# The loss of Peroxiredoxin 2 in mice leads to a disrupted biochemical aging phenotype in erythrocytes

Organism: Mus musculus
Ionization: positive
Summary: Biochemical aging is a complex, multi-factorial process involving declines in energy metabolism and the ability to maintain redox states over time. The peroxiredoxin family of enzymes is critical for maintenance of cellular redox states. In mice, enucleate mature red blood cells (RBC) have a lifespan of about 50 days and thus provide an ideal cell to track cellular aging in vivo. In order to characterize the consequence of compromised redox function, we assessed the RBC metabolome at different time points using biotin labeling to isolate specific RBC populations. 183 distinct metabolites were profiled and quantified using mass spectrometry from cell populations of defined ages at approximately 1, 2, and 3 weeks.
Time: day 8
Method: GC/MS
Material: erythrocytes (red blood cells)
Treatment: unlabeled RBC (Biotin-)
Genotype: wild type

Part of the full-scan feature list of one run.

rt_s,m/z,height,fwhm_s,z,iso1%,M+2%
392,111.2,2.0e5,1,1,15,-
392,253.1,1.7e5,1,1,28,-
392,82.2,1.7e5,1,-,-,-
392,70.1,1.6e5,1,-,-,-
392,83.1,1.5e5,1,-,-,-
392,197.3,1.5e5,1,-,-,-
392,198.2,1.5e5,1,-,-,-
392,169.1,1.4e5,1,-,-,-
392,212.2,1.3e5,1,-,-,-
392,208.1,1.3e5,5,-,-,-
392,54.1,1.3e5,1,-,-,-
392,95.1,1.2e5,1,-,-,-
392,71.3,1.2e5,2,-,-,-
392,58.1,1.2e5,2,-,-,-
392,266.4,1.2e5,1,-,-,-
392,170.2,1.0e5,1,-,-,-
392,78.0,9.9e4,1,-,-,-
392,66.4,9.9e4,1,-,-,-
392,76.1,9.8e4,4,-,-,-
392,84.1,9.2e4,2,-,-,-
392,145.2,9.1e4,2,-,-,-
392,85.2,8.9e4,1,-,-,-
392,57.1,8.6e4,1,-,-,-
392,145.9,8.3e4,3,-,-,-
392,118.2,8.2e4,1,-,-,-
392,189.3,8.1e4,1,-,-,-
392,59.1,7.8e4,2,-,-,-
392,162.1,7.4e4,1,-,-,-
392,137.0,7.0e4,1,-,-,-
392,134.5,6.9e4,2,-,-,-
392,103.0,6.7e4,1,-,-,-
392,211.2,6.6e4,1,-,-,-
392,185.1,6.5e4,1,-,-,-
393,163.1,1.1e5,1,-,-,-
393,119.1,1.1e5,2,-,-,-
393,133.1,9.9e4,2,-,-,-
393,120.1,9.9e4,2,-,-,-
393,123.1,7.9e4,1,-,-,-
393,193.2,6.7e4,3,-,-,-
393,146.4,2.5e5,1,-,-,-
393,148.8,8.7e4,2,-,-,-
394,299.4,6.3e4,2,-,-,-
397,146.5,9.2e4,2,-,-,-
397,192.2,8.8e4,2,-,-,-
398,221.0,6.3e4,1,-,-,-
398,281.1,1.4e5,3,-,-,-
398,191.0,7.4e4,2,-,-,-
398,132.6,6.6e4,2,-,-,-
399,466.2,9.4e4,2,1,45,-
399,149.1,7.3e4,2,-,-,-
399,98.1,2.3e5,2,1,13,17
399,282.1,1.0e5,1,-,-,-
399,267.2,9.2e4,1,1,20,-
399,131.0,7.1e4,2,-,-,-
399,149.4,6.3e4,2,-,-,-
399,95.7,6.3e4,2,-,-,-
400,221.2,7.3e4,1,-,-,-
400,82.2,7.1e4,3,-,-,-
400,206.2,8.4e4,2,-,-,-
402,75.5,9.7e4,1,-,-,-
402,117.1,6.7e4,1,-,-,-
402,120.0,7.2e4,2,-,-,-
404,146.5,1.5e5,1,-,-,-
405,410.2,2.3e5,1,-,-,-
405,191.0,2.1e5,3,-,-,-
405,296.2,1.4e5,2,-,-,-
405,221.2,1.1e5,2,-,-,-
405,265.1,1.0e5,2,-,-,-
405,192.3,8.3e4,1,-,-,-
405,220.6,6.6e4,2,-,-,-
405,206.1,2.7e5,3,-,-,-
405,281.1,2.5e5,2,1,30,30
405,168.0,2.1e5,1,-,-,-
405,225.0,2.0e5,1,-,-,-
405,211.1,1.6e5,2,1,8,12
405,144.2,1.3e5,1,-,-,-
405,280.2,1.0e5,2,-,-,-
405,151.2,1.0e5,1,-,-,-
405,248.3,9.7e4,1,-,-,-
405,412.2,8.9e4,1,-,-,-
405,210.2,8.7e4,3,-,-,-
405,294.1,8.4e4,1,-,-,-
405,341.2,8.1e4,1,-,-,-
405,249.2,7.3e4,2,-,-,-
405,229.3,6.5e4,2,1,21,-
406,146.1,1.1e5,2,-,-,-
406,205.2,9.4e4,3,-,-,-
406,131.1,9.1e4,3,-,-,-
406,100.2,8.9e4,3,-,-,-
406,71.9,1.9e5,2,-,-,-
406,59.1,7.4e4,5,-,-,-
406,322.0,6.4e4,2,-,-,-
406,69.0,1.4e5,3,-,-,-
406,71.2,9.4e4,3,-,-,-
406,322.3,7.5e4,2,1,31,18
406,149.1,6.9e4,4,-,-,-
406,299.1,3.0e5,1,1,33,11
406,193.1,8.8e4,3,-,-,-
406,192.0,8.8e4,2,-,-,-
406,278.6,8.3e4,2,-,-,-
407,279.1,1.9e5,3,-,-,-
407,297.2,1.1e5,1,-,-,-
407,168.2,1.1e5,1,-,-,-
407,204.8,1.1e5,3,-,-,-
407,190.5,9.5e4,3,-,-,-
407,99.6,7.5e4,2,-,-,-
407,58.2,6.8e4,2,-,-,-
407,70.1,1.1e5,2,-,-,-
407,122.2,1.2e5,1,1,16,-
407,186.3,6.4e4,2,-,-,-
409,96.1,6.9e4,3,-,-,-
409,76.1,8.2e4,8,-,-,-
409,86.1,2.5e5,2,-,-,-
409,56.1,6.6e4,2,-,-,-
410,192.3,8.8e4,2,-,-,-
411,245.1,1.5e5,1,1,20,9
411,133.2,6.6e4,1,-,-,-
412,221.0,1.1e5,1,-,-,-
412,355.2,6.8e4,1,-,-,-
412,281.1,1.5e5,2,1,24,-
412,221.4,7.9e4,1,-,-,-
412,267.1,6.7e4,1,-,-,-
413,191.0,9.9e4,2,-,-,-
413,66.1,6.4e4,2,-,-,-
413,299.2,8.0e4,1,-,-,-
413,146.5,7.0e4,2,-,-,-
414,55.1,7.2e4,2,-,-,-
415,217.3,2.6e5,1,-,-,-
415,146.2,2.4e5,1,-,-,-
415,216.1,2.4e5,1,-,-,-
415,117.0,2.1e5,1,-,-,-
415,77.2,2.1e5,1,-,-,-
415,101.1,2.0e5,1,-,-,-
415,201.9,2.0e5,1,-,-,-
415,131.1,1.8e5,1,-,-,-
415,190.2,1.5e5,1,-,-,-
415,99.4,1.4e5,2,-,-,-
415,306.4,1.3e5,1,-,-,-
415,221.2,1.3e5,1,-,-,-
415,279.2,1.3e5,1,-,-,-
415,145.5,1.2e5,2,-,-,-
415,70.0,1.0e5,1,-,-,-
415,103.1,9.8e4,1,-,-,-
415,201.0,9.4e4,1,-,-,-
415,129.2,9.2e4,2,-,-,-
415,339.9,9.1e4,1,-,-,-
415,214.5,7.9e4,1,-,-,-
415,307.3,7.8e4,1,-,-,-
415,119.9,7.5e4,1,-,-,-
415,134.1,7.0e4,2,-,-,-
415,280.3,6.4e4,1,-,-,-
415,116.0,2.9e5,1,-,-,-
415,59.1,2.6e5,1,-,-,-
415,133.1,2.6e5,1,-,-,-
415,216.9,2.5e5,2,-,-,-
415,112.8,2.3e5,1,-,-,-
415,114.1,1.6e5,2,-,-,-
415,115.1,1.5e5,2,-,-,-
415,187.6,1.4e5,2,-,-,-
415,132.1,1.3e5,1,-,-,-
415,71.1,1.2e5,1,-,-,-
415,130.2,1.1e5,2,-,-,-
415,119.2,1.1e5,1,-,-,-
415,86.0,9.5e4,2,-,-,-
415,299.2,8.9e4,1,1,31,12
415,76.0,7.7e4,3,-,-,-
415,85.1,7.1e4,1,-,-,-
415,159.3,6.7e4,1,-,-,-
415,255.2,2.0e5,1,-,-,-
415,58.1,1.3e5,2,-,-,-
415,113.3,1.1e5,2,-,-,-
415,98.6,7.7e4,1,-,-,-
415,56.1,7.2e4,1,-,-,-
415,60.3,6.8e4,2,-,-,-
415,213.1,6.3e4,1,-,-,-
415,240.2,1.9e5,2,-,-,-
415,182.1,8.8e4,2,-,-,-
415,167.1,8.6e4,2,-,-,-
416,192.2,8.8e4,2,-,-,-
417,190.7,8.9e4,1,-,-,-
417,146.1,9.3e4,5,-,-,-
418,221.1,1.7e5,1,1,26,-
418,191.1,8.1e4,1,-,-,-
418,193.0,7.0e4,2,-,-,-
419,206.0,8.5e4,2,-,-,-
419,58.2,6.3e4,1,-,-,-
419,281.3,9.2e4,1,-,-,-
420,221.3,6.3e4,2,-,-,-
420,145.4,6.5e4,2,-,-,-
420,156.1,6.6e4,1,-,-,-
420,131.0,6.3e4,1,-,-,-
422,216.2,2.0e5,2,1,26,17
422,125.9,1.4e5,2,-,-,-
422,126.2,1.3e5,2,-,-,-
422,146.3,1.2e5,1,-,-,-
422,117.1,1.2e5,1,-,-,-
422,131.1,1.2e5,1,-,-,-
422,171.8,8.3e4,2,-,-,-
422,100.0,8.2e4,1,-,-,-
422,70.0,7.3e4,2,-,-,-
